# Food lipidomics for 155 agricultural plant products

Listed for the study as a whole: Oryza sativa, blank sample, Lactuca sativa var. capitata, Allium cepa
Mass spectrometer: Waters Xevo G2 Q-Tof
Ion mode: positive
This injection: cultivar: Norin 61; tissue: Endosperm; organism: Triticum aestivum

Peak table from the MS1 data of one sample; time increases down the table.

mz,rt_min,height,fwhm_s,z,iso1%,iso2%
256.153,0.50,7.5e2,2,-,-,-
199.172,0.50,7.1e2,4,-,-,-
244.152,0.51,1.3e3,3,-,-,-
190.958,0.51,1.3e3,12,-,-,-
171.147,0.51,1.2e3,2,-,-,-
183.137,0.51,1.0e3,2,-,-,-
257.173,0.51,6.2e2,3,-,-,-
171.100,0.51,1.1e3,5,-,-,-
302.155,0.51,8.0e2,1,-,-,-
188.966,0.51,6.1e2,3,-,-,-
205.081,0.51,1.2e3,2,-,-,-
309.209,0.51,8.9e2,3,-,-,-
237.189,0.51,6.3e2,6,-,-,-
181.086,0.52,6.8e2,4,-,-,-
139.076,0.52,9.7e2,8,-,-,-
228.131,0.52,7.4e2,4,-,-,-
223.136,0.53,8.4e2,2,-,-,-
269.135,0.53,7.5e2,3,-,-,-
391.283,0.53,6.8e2,2,-,-,-
225.144,0.53,7.9e2,3,-,-,-
181.123,0.53,7.6e2,6,-,-,-
209.157,0.53,7.0e2,2,-,-,-
165.090,0.53,6.0e2,2,-,-,-
205.090,0.54,1.1e3,2,-,-,-
237.148,0.54,7.6e2,2,-,-,-
272.150,0.54,7.2e2,1,-,-,-
267.153,0.54,8.8e2,4,-,-,-
227.203,0.54,8.1e2,7,-,-,-
258.133,0.54,6.9e2,4,-,-,-
157.084,0.54,1.6e3,2,-,-,-
246.171,0.54,7.1e2,1,-,-,-
187.101,0.54,6.1e2,2,-,-,-
223.099,0.54,5.9e2,2,-,-,-
197.121,0.55,7.2e2,2,-,-,-
123.079,0.55,1.3e3,2,-,-,-
274.161,0.56,7.7e2,5,-,-,-
244.156,0.56,1.0e3,1,-,-,-
243.121,0.57,1.3e3,2,-,-,-
260.150,0.57,1.2e3,7,-,-,-
255.197,0.57,1.0e3,4,-,-,-
201.113,0.57,8.4e2,5,-,-,-
204.137,0.57,8.1e2,1,-,-,-
245.142,0.57,7.8e2,2,-,-,-
195.126,0.57,6.6e2,2,-,-,-
229.109,0.57,6.0e2,3,-,-,-
209.153,0.57,5.9e2,2,-,-,-
190.961,0.57,1.1e3,2,-,-,-
251.124,0.57,8.2e2,5,-,-,-
171.100,0.57,8.7e2,2,-,-,-
249.209,0.58,1.3e3,3,-,-,-
119.088,0.58,9.2e2,5,-,-,-
239.131,0.58,8.4e2,2,-,-,-
115.078,0.58,7.9e2,4,-,-,-
318.192,0.58,7.3e2,2,-,-,-
237.145,0.58,6.5e2,6,-,-,-
119.090,0.58,9.6e2,7,-,-,-
271.154,0.58,9.3e2,2,-,-,-
113.058,0.58,8.0e2,3,-,-,-
151.095,0.58,6.9e2,3,-,-,-
304.179,0.58,5.9e2,3,-,-,-
123.082,0.59,1.3e3,5,-,-,-
129.103,0.59,9.9e2,2,-,-,-
246.168,0.59,9.7e2,3,-,-,-
197.155,0.59,8.7e2,4,-,-,-
285.171,0.59,8.0e2,3,-,-,-
139.054,0.59,5.8e2,2,-,-,-
269.137,0.59,8.7e2,4,-,-,-
115.074,0.59,7.5e2,2,-,-,-
171.152,0.59,6.7e2,2,-,-,-
171.147,0.60,1.5e3,6,-,-,-
253.145,0.60,1.1e3,6,-,-,-
269.174,0.60,8.2e2,2,-,-,-
391.286,0.60,6.2e2,4,-,-,-
225.145,0.60,7.7e2,4,-,-,-
283.152,0.60,7.6e2,2,-,-,-
205.081,0.60,6.0e2,2,-,-,-
246.171,0.60,1.1e3,2,-,-,-
243.123,0.60,8.0e2,5,-,-,-
242.144,0.60,7.6e2,2,-,-,-
193.139,0.60,7.3e2,1,-,-,-
215.129,0.60,6.0e2,2,-,-,-
209.117,0.61,1.2e3,6,-,-,-
253.183,0.61,6.8e2,2,-,-,-
223.130,0.61,6.6e2,4,-,-,-
267.158,0.61,6.3e2,3,-,-,-
274.165,0.61,1.1e3,12,-,-,-
269.247,0.61,9.1e2,4,-,-,-
293.209,0.61,6.4e2,4,-,-,-
255.160,0.62,1.6e3,14,-,-,-
181.083,0.62,6.8e2,2,-,-,-
304.174,0.62,5.9e2,3,-,-,-
170.128,0.63,1.5e3,12,-,-,-
185.077,0.63,8.2e2,2,-,-,-
101.060,0.63,6.2e2,3,-,-,-
195.099,0.63,5.8e2,2,-,-,-
213.154,0.63,7.6e2,3,-,-,-
103.957,0.63,7.1e2,2,-,-,-
227.209,0.63,6.3e2,2,-,-,-
244.154,0.63,1.0e3,10,-,-,-
239.154,0.63,8.7e2,2,-,-,-
267.120,0.63,8.5e2,4,-,-,-
288.179,0.64,1.2e3,5,-,-,-
127.110,0.64,5.9e2,2,-,-,-
251.128,0.64,7.0e2,13,-,-,-
255.120,0.64,6.7e2,6,-,-,-
197.158,0.64,6.5e2,3,-,-,-
272.189,0.65,6.2e2,4,-,-,-
260.147,0.65,1.5e3,4,-,-,-
195.138,0.65,1.0e3,5,-,-,-
171.102,0.65,9.6e2,5,-,-,-
121.098,0.65,7.8e2,2,-,-,-
237.151,0.65,7.6e2,4,-,-,-
245.146,0.65,6.0e2,2,-,-,-
123.123,0.66,7.1e2,2,-,-,-
247.168,0.66,6.2e2,3,-,-,-
302.202,0.66,6.0e2,2,-,-,-
183.139,0.66,6.9e2,4,-,-,-
411.272,0.66,1.0e3,2,-,-,-
197.153,0.66,6.5e2,4,-,-,-
119.091,0.68,7.6e2,8,-,-,-
253.142,0.68,8.2e2,3,-,-,-
193.123,0.68,6.6e2,2,-,-,-
391.275,0.68,6.6e2,4,-,-,-
194.122,0.69,1.2e3,3,-,-,-
245.139,0.69,8.3e2,7,-,-,-
169.117,0.69,8.3e2,2,-,-,-
223.134,0.69,6.2e2,5,-,-,-
411.277,0.69,1.0e3,3,-,-,-
141.089,0.70,1.3e3,3,-,-,-
260.153,0.70,1.0e3,6,-,-,-
246.171,0.70,9.0e2,4,-,-,-
309.203,0.70,7.5e2,3,-,-,-
221.147,0.70,6.2e2,2,-,-,-
297.244,0.70,9.1e2,6,-,-,-
271.156,0.70,7.5e2,7,-,-,-
239.129,0.71,1.3e3,8,-,-,-
227.167,0.71,1.2e3,3,-,-,-
231.157,0.71,1.0e3,4,-,-,-
372.278,0.71,8.9e2,2,-,-,-
255.196,0.71,7.4e2,4,-,-,-
193.151,0.71,6.7e2,1,-,-,-
269.138,0.71,1.1e3,3,-,-,-
197.118,0.71,9.5e2,5,-,-,-
218.140,0.71,7.8e2,1,-,-,-
179.110,0.71,6.4e2,5,-,-,-
153.093,0.72,1.8e3,2,-,-,-
371.271,0.72,1.1e3,3,-,-,-
211.098,0.72,1.1e3,4,-,-,-
171.154,0.72,1.0e3,2,-,-,-
185.082,0.72,6.0e2,6,-,-,-
153.088,0.72,1.3e3,2,-,-,-
171.101,0.72,9.7e2,5,-,-,-
232.156,0.72,6.9e2,3,-,-,-
277.178,0.72,6.1e2,4,-,-,-
170.131,0.73,1.4e3,3,-,-,-
225.116,0.73,9.7e2,5,-,-,-
288.183,0.73,9.7e2,3,-,-,-
169.124,0.73,8.3e2,8,-,-,-
150.026,0.73,6.1e2,1,-,-,-
235.170,0.73,6.1e2,1,-,-,-
213.151,0.73,1.1e3,5,-,-,-
245.144,0.73,6.3e2,3,-,-,-
188.955,0.73,5.9e2,2,-,-,-
276.145,0.74,9.3e2,6,-,-,-
223.131,0.74,8.2e2,2,-,-,-
237.148,0.74,7.4e2,6,-,-,-
115.076,0.74,7.1e2,10,-,-,-
123.081,0.74,1.7e3,9,-,-,-
201.119,0.74,8.9e2,2,-,-,-
269.247,0.74,8.8e2,3,-,-,-
304.172,0.75,8.9e2,3,-,-,-
288.292,0.75,8.7e2,3,-,-,-
267.157,0.75,7.4e2,2,-,-,-
286.163,0.75,6.9e2,1,-,-,-
269.173,0.75,6.5e2,2,-,-,-
255.200,0.75,5.8e2,3,-,-,-
313.238,0.75,1.2e3,4,-,-,-
260.152,0.75,1.0e3,1,-,-,-
195.124,0.75,9.3e2,2,-,-,-
302.195,0.75,5.8e2,4,-,-,-
228.194,0.75,1.3e3,3,-,-,-
253.174,0.75,8.9e2,3,-,-,-
389.297,0.75,5.9e2,2,-,-,-
335.220,0.76,8.9e2,3,-,-,-
195.140,0.76,8.6e2,3,-,-,-
241.140,0.76,7.6e2,1,-,-,-
229.110,0.76,7.2e2,4,-,-,-
141.096,0.76,6.9e2,3,-,-,-
171.150,0.76,1.0e3,4,-,-,-
197.122,0.76,9.5e2,3,-,-,-
225.151,0.76,9.0e2,3,-,-,-
199.166,0.76,8.2e2,2,-,-,-
195.102,0.77,1.1e3,1,-,-,-
125.058,0.77,9.6e2,1,-,-,-
137.097,0.77,9.3e2,3,-,-,-
139.077,0.77,8.2e2,14,-,-,-
227.202,0.77,7.6e2,9,-,-,-
121.100,0.77,7.5e2,1,-,-,-
153.097,0.77,7.4e2,2,-,-,-
272.155,0.77,8.6e2,1,-,-,-
269.134,0.77,8.3e2,2,-,-,-
218.142,0.78,8.0e2,3,-,-,-
199.097,0.78,7.4e2,4,-,-,-
245.126,0.78,9.7e2,2,-,-,-
262.170,0.78,8.0e2,3,-,-,-
239.131,0.78,1.1e3,2,-,-,-
302.190,0.78,1.0e3,2,-,-,-
269.251,0.78,7.3e2,3,-,-,-
137.099,0.78,6.3e2,4,-,-,-
199.133,0.79,6.5e2,4,-,-,-
213.117,0.79,1.1e3,2,-,-,-
251.187,0.79,1.0e3,6,-,-,-
246.174,0.79,8.9e2,2,-,-,-
297.241,0.79,7.0e2,1,-,-,-
171.151,0.80,1.2e3,3,-,-,-
201.109,0.80,1.0e3,4,-,-,-
187.096,0.80,7.6e2,6,-,-,-
195.108,0.80,6.9e2,3,-,-,-
295.224,0.80,6.9e2,1,-,-,-
259.150,0.80,6.1e2,3,-,-,-
237.185,0.80,6.4e2,2,-,-,-
244.191,0.80,6.0e2,2,-,-,-
183.137,0.81,1.1e3,2,-,-,-
313.233,0.81,9.5e2,3,-,-,-
241.147,0.81,9.1e2,4,-,-,-
304.177,0.81,6.3e2,6,-,-,-
225.146,0.81,1.2e3,3,-,-,-
255.124,0.81,7.5e2,2,-,-,-
257.208,0.81,7.4e2,1,-,-,-
125.098,0.81,7.2e2,1,-,-,-
228.198,0.81,1.6e3,4,-,-,-
205.087,0.81,1.1e3,3,-,-,-
239.163,0.81,9.0e2,4,-,-,-
197.123,0.81,8.5e2,1,-,-,-
187.100,0.81,7.1e2,4,-,-,-
253.185,0.81,6.9e2,3,-,-,-
190.961,0.82,1.0e3,2,-,-,-
288.186,0.82,9.6e2,4,-,-,-
211.098,0.82,8.7e2,3,-,-,-
241.144,0.82,8.7e2,3,-,-,-
181.087,0.82,7.7e2,2,-,-,-
272.150,0.82,7.7e2,4,-,-,-
277.217,0.82,7.6e2,6,-,-,-
283.154,0.82,7.3e2,3,-,-,-
243.121,0.82,1.4e3,2,-,-,-
313.239,0.82,1.2e3,3,-,-,-
225.113,0.82,1.1e3,7,-,-,-
223.133,0.82,9.9e2,7,-,-,-
269.249,0.83,1.3e3,3,-,-,-
195.136,0.83,1.1e3,4,-,-,-
253.181,0.83,8.0e2,4,-,-,-
111.083,0.83,7.7e2,1,-,-,-
251.160,0.83,7.0e2,4,-,-,-
283.159,0.83,6.8e2,4,-,-,-
134.119,0.83,6.2e2,2,-,-,-
309.211,0.84,6.0e2,3,-,-,-
201.116,0.85,1.1e3,3,-,-,-
199.170,0.85,8.5e2,6,-,-,-
225.186,0.85,5.9e2,7,-,-,-
269.244,0.85,9.7e2,5,-,-,-
195.099,0.85,7.2e2,2,-,-,-
271.156,0.85,1.0e3,7,-,-,-
269.177,0.85,7.5e2,2,-,-,-
193.117,0.86,1.2e3,3,-,-,-
239.130,0.86,1.2e3,13,-,-,-
167.108,0.86,1.1e3,11,-,-,-
251.178,0.86,1.1e3,3,-,-,-
288.293,0.86,8.7e2,7,-,-,-
195.140,0.86,1.2e3,2,-,-,-
251.126,0.86,9.6e2,3,-,-,-
171.102,0.87,1.2e3,4,-,-,-
215.129,0.87,8.5e2,1,-,-,-
302.199,0.87,6.7e2,7,-,-,-
228.129,0.87,5.9e2,2,-,-,-
255.159,0.87,1.4e3,20,-,-,-
241.148,0.87,8.9e2,2,-,-,-
251.191,0.87,7.9e2,3,-,-,-
271.152,0.87,7.5e2,2,-,-,-
225.154,0.87,6.8e2,3,-,-,-
512.340,0.87,6.5e2,2,-,-,-
169.124,0.87,5.8e2,7,-,-,-
139.051,0.88,1.3e3,10,-,-,-
255.198,0.88,8.7e2,6,-,-,-
225.109,0.88,8.3e2,2,-,-,-
199.097,0.88,7.3e2,4,-,-,-
229.107,0.88,7.2e2,7,-,-,-
311.188,0.88,7.2e2,4,-,-,-
151.073,0.88,6.7e2,2,-,-,-
223.171,0.88,6.8e2,2,-,-,-
257.137,0.88,6.3e2,2,-,-,-
256.155,0.88,6.1e2,5,-,-,-
288.288,0.88,7.8e2,3,-,-,-
179.102,0.88,6.6e2,2,-,-,-
280.159,0.88,5.8e2,4,-,-,-
213.150,0.89,1.2e3,6,-,-,-
205.090,0.89,1.1e3,3,-,-,-
165.091,0.89,7.7e2,5,-,-,-
185.080,0.89,6.8e2,4,-,-,-
201.121,0.89,6.2e2,1,-,-,-
181.124,0.89,6.7e2,5,-,-,-
109.103,0.89,6.3e2,2,-,-,-
258.171,0.89,6.0e2,2,-,-,-
271.155,0.90,9.2e2,7,-,-,-
111.082,0.90,8.7e2,5,-,-,-
211.096,0.90,7.2e2,4,-,-,-
253.144,0.90,9.7e2,7,-,-,-
187.101,0.91,7.8e2,2,-,-,-
316.177,0.91,6.8e2,2,-,-,-
318.206,0.91,8.3e2,2,-,-,-
193.128,0.91,7.0e2,5,-,-,-
269.137,0.91,1.0e3,10,-,-,-
167.108,0.92,1.2e3,9,-,-,-
293.205,0.92,7.8e2,2,-,-,-
103.957,0.92,7.1e2,4,-,-,-
237.149,0.92,6.7e2,4,-,-,-
269.238,0.92,6.2e2,2,-,-,-
297.249,0.93,1.0e3,1,-,-,-
203.132,0.93,7.8e2,2,-,-,-
119.091,0.93,8.2e2,8,-,-,-
271.191,0.93,7.0e2,7,-,-,-
311.295,0.93,6.4e2,5,-,-,-
283.154,0.93,5.8e2,3,-,-,-
237.143,0.94,7.4e2,4,-,-,-
281.204,0.94,6.7e2,1,-,-,-
243.120,0.94,5.9e2,8,-,-,-
225.108,0.94,1.0e3,2,-,-,-
195.139,0.94,7.9e2,2,-,-,-
245.140,0.94,6.9e2,4,-,-,-
146.981,0.94,1.7e3,14,-,-,-
205.087,0.94,1.6e3,6,-,-,-
267.154,0.94,1.0e3,4,-,-,-
197.151,0.94,8.6e2,3,-,-,-
251.186,0.95,1.1e3,4,-,-,-
255.196,0.95,1.0e3,4,-,-,-
213.112,0.95,9.4e2,2,-,-,-
171.151,0.95,8.9e2,5,-,-,-
223.137,0.95,8.2e2,3,-,-,-
287.148,0.95,8.1e2,2,-,-,-
163.127,0.95,7.9e2,2,-,-,-
255.125,0.96,9.6e2,3,-,-,-
256.159,0.96,7.8e2,2,-,-,-
249.144,0.96,6.6e2,1,-,-,-
279.230,0.96,1.7e3,2,1,27,-
316.250,0.96,9.6e2,2,-,-,-
213.147,0.96,8.4e2,2,-,-,-
179.109,0.96,7.2e2,9,-,-,-
151.101,0.97,6.9e2,2,-,-,-
316.180,0.97,9.7e2,2,-,-,-
274.169,0.97,9.3e2,2,-,-,-
139.076,0.97,8.9e2,5,-,-,-
338.237,0.97,7.5e2,6,-,-,-
153.091,0.97,9.5e2,8,-,-,-
130.159,0.97,6.8e2,5,-,-,-
221.150,0.97,6.6e2,3,-,-,-
188.959,0.98,1.5e3,12,-,-,-
190.956,0.98,9.8e2,3,-,-,-
228.131,0.98,9.5e2,2,-,-,-
181.119,0.98,8.2e2,4,-,-,-
253.175,0.98,7.1e2,3,-,-,-
153.095,0.98,1.1e3,5,-,-,-
155.070,0.98,9.2e2,2,-,-,-
285.170,0.98,7.4e2,3,-,-,-
195.141,0.98,7.1e2,3,-,-,-
293.214,0.98,5.8e2,4,-,-,-
213.116,0.99,1.2e3,2,-,-,-
255.192,0.99,8.8e2,2,-,-,-
234.130,0.99,6.3e2,2,-,-,-
253.145,0.99,1.3e3,5,-,-,-
195.138,0.99,1.3e3,2,-,-,-
139.048,0.99,1.1e3,2,-,-,-
129.101,0.99,9.6e2,2,-,-,-
227.202,0.99,8.6e2,4,-,-,-
171.151,1.00,1.2e3,12,-,-,-
237.184,1.00,1.1e3,4,-,-,-
332.279,1.00,8.5e2,5,-,-,-
137.096,1.00,7.2e2,3,-,-,-
391.293,1.00,1.2e3,2,-,-,-
129.093,1.00,9.1e2,1,-,-,-
183.139,1.00,7.9e2,4,-,-,-
225.149,1.00,7.0e2,8,-,-,-
188.958,1.01,1.5e3,5,-,-,-
316.255,1.01,1.1e3,3,-,-,-
246.170,1.01,1.0e3,3,-,-,-
111.081,1.01,8.8e2,6,-,-,-
199.099,1.01,6.6e2,7,-,-,-
225.111,1.01,1.2e3,4,-,-,-
251.188,1.01,1.2e3,3,-,-,-
294.209,1.01,1.1e3,4,-,-,-
211.099,1.01,1.0e3,9,-,-,-
199.170,1.01,8.6e2,10,-,-,-
280.165,1.01,7.3e2,10,-,-,-
295.191,1.01,6.7e2,12,-,-,-
353.217,1.01,6.7e2,2,-,-,-
318.188,1.01,6.8e2,4,-,-,-
193.123,1.01,6.0e2,3,-,-,-
187.096,1.02,7.2e2,6,-,-,-
346.227,1.02,6.5e2,3,-,-,-
269.247,1.02,1.4e3,6,-,-,-
197.153,1.02,1.3e3,4,-,-,-
260.149,1.02,1.2e3,14,-,-,-
